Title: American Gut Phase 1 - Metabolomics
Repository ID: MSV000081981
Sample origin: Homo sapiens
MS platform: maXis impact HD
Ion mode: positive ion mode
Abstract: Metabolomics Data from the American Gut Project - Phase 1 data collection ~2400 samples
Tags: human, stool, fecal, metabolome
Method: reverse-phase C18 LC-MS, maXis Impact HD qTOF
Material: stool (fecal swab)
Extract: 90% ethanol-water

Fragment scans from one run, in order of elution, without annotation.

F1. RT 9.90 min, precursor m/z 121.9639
121.966 [71], 122.065 [46], 122.094 [100]

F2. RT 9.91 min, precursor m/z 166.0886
83.057 [6], 94.970 [10], 123.937 [5], 124.085 [100], 125.071 [8], 125.089 [7], 147.085 [4], 148.080 [7]

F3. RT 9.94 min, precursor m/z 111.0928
82.051 [7], 83.056 [11], 88.003 [9], 92.048 [15], 111.090 [100]

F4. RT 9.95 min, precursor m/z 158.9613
90.975 [100]

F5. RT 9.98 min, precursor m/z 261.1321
90.975 [15], 124.092 [5], 125.030 [3], 132.988 [3], 148.080 [3], 149.051 [3], 158.971 [5], 165.062 [4], 189.088 [3], 261.129 [100]

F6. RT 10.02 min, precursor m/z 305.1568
82.025 [4], 91.053 [10], 104.008 [6], 113.056 [5], 155.962 [4], 158.976 [5], 168.036 [23], 169.998 [5], 170.031 [4], 191.010 [5], 212.235 [18], 225.130 [7], 275.753 [9], 303.137 [9], 305.157 [100]

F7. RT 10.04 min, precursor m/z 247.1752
123.846 [7], 123.880 [5], 124.086 [100], 125.087 [24], 148.077 [14], 165.116 [6], 187.112 [4], 189.115 [5], 190.014 [4], 204.118 [7], 204.988 [7], 206.138 [5], 207.134 [7], 230.134 [4], 232.152 [7], 234.739 [4]

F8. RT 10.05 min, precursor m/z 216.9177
80.946 [100], 174.093 [54], 175.080 [72], 214.982 [42], 215.085 [63]

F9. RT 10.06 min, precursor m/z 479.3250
80.937 [5], 124.940 [6], 148.933 [3], 168.033 [5], 176.065 [4], 190.019 [4], 212.003 [5], 242.289 [4], 244.048 [4], 263.959 [4], 292.303 [6], 300.786 [5], 317.878 [3], 337.234 [5], 341.038 [3], 346.987 [4], 409.948 [3], 413.990 [3], 430.974 [5], 431.377 [8], 432.022 [3], 432.377 [5], 436.951 [4], 439.031 [4], 439.310 [3], 440.045 [3], 477.153 [3], 477.257 [5], 477.316 [4], 479.322 [100]

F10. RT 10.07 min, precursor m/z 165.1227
83.061 [21], 84.043 [9], 95.058 [8], 123.076 [5], 124.063 [7], 124.084 [100], 125.064 [7], 125.089 [7], 137.902 [8], 148.084 [21], 149.065 [6], 149.103 [9]

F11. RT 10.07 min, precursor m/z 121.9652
121.075 [12], 121.964 [100], 122.069 [37], 122.095 [24]

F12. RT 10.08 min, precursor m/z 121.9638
106.064 [6], 121.965 [100]

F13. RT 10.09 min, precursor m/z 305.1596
91.054 [20], 104.008 [4], 147.019 [6], 148.003 [3], 168.036 [9], 171.080 [3], 211.109 [5], 212.238 [29], 213.243 [3], 245.095 [4], 254.257 [4], 258.998 [4], 303.140 [5], 303.377 [3], 305.155 [100]

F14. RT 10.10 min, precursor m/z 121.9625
121.966 [95], 122.072 [82], 122.096 [100]

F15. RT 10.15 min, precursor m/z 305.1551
91.054 [5], 148.009 [6], 155.967 [4], 158.976 [4], 168.032 [19], 170.019 [8], 186.049 [4], 189.995 [4], 190.013 [11], 208.021 [3], 212.233 [8], 213.241 [3], 252.957 [3], 257.998 [4], 263.030 [3], 303.010 [5], 303.102 [4], 303.154 [5], 305.155 [100]

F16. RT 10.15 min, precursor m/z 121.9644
80.940 [6], 98.948 [6], 121.964 [100]

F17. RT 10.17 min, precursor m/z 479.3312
104.007 [66], 124.933 [76], 146.999 [76], 158.962 [50], 170.027 [55], 175.030 [71], 218.915 [58], 243.941 [47], 251.003 [42], 341.198 [45], 356.173 [68], 411.216 [55], 415.206 [63], 419.242 [63], 431.349 [100], 477.439 [84]

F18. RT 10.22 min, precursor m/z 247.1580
124.085 [100], 125.086 [20], 147.055 [4], 148.085 [8], 149.071 [4], 165.111 [9], 189.111 [8], 190.776 [6], 203.096 [5], 206.136 [12], 207.141 [5]

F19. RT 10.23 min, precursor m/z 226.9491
84.954 [7], 90.975 [100], 117.976 [5], 158.964 [55], 184.206 [5]

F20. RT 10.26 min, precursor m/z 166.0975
82.065 [2], 83.057 [2], 84.042 [3], 99.079 [2], 124.085 [69], 125.083 [8], 126.122 [2], 151.013 [2], 166.094 [100]

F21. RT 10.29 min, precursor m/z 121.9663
94.062 [14], 121.965 [100]

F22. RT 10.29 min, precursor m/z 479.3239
80.947 [6], 98.985 [9], 178.978 [5], 216.004 [8], 233.025 [6], 239.147 [5], 243.939 [6], 288.932 [5], 311.138 [14], 315.193 [4], 350.998 [7], 413.071 [4], 432.369 [4], 436.986 [7], 479.322 [100]

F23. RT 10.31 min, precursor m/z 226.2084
90.975 [100], 128.142 [5], 153.068 [8], 158.961 [42], 159.964 [5], 167.136 [5], 185.093 [9]

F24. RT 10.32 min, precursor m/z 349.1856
190.898 [4], 204.985 [9], 209.039 [4], 211.046 [8], 212.082 [5], 214.986 [6], 251.102 [5], 280.998 [8], 304.262 [4], 347.159 [7], 347.202 [5], 349.182 [100]

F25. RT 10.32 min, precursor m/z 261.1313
90.975 [6], 148.004 [6], 152.066 [6], 158.962 [5], 221.153 [6], 261.128 [100]

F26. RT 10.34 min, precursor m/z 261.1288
90.974 [5], 122.013 [5], 136.092 [9], 146.091 [8], 173.019 [7], 195.002 [7], 203.087 [6], 221.158 [6], 261.128 [100]

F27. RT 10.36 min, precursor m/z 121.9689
95.058 [100]

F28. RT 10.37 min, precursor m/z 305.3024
80.944 [18], 87.977 [21], 91.049 [32], 115.058 [44], 152.002 [32], 155.959 [50], 160.966 [32], 168.970 [19], 169.041 [18], 170.028 [64], 190.019 [100], 190.985 [20], 212.239 [54], 240.236 [20], 261.144 [22], 275.039 [31], 303.078 [17], 305.303 [31]

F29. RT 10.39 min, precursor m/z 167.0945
81.043 [4], 82.063 [4], 83.038 [4], 84.045 [11], 95.063 [5], 123.072 [5], 124.085 [100], 125.068 [11], 126.068 [5], 126.088 [4], 148.086 [7], 149.075 [5], 151.008 [5], 167.093 [21]

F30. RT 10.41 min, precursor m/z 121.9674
83.055 [6], 121.964 [100]

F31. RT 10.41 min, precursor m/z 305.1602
87.977 [36], 91.051 [49], 104.009 [18], 124.086 [23], 155.962 [18], 167.001 [22], 168.038 [100], 170.033 [23], 191.017 [23], 212.235 [42], 236.993 [23], 258.002 [24], 259.052 [19], 275.101 [22], 303.142 [48], 303.303 [16]

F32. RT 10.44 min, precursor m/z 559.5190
90.979 [9], 147.048 [6], 147.979 [3], 158.958 [3], 184.889 [3], 195.090 [3], 204.128 [5], 226.953 [4], 227.257 [6], 234.021 [3], 327.227 [5], 352.898 [4], 388.993 [5], 395.711 [4], 454.097 [4], 467.305 [5], 497.011 [5], 515.327 [4], 539.785 [3], 556.368 [3], 556.933 [4], 557.154 [3], 557.300 [3], 557.835 [6], 559.512 [100]

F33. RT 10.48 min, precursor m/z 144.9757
85.036 [2], 103.953 [1], 121.964 [100], 122.969 [1], 123.965 [2], 131.960 [21], 144.980 [27]

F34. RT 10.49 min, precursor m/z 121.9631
121.966 [100], 122.095 [17]

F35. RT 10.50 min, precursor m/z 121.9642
121.078 [19], 121.964 [100], 122.064 [15], 122.094 [43]
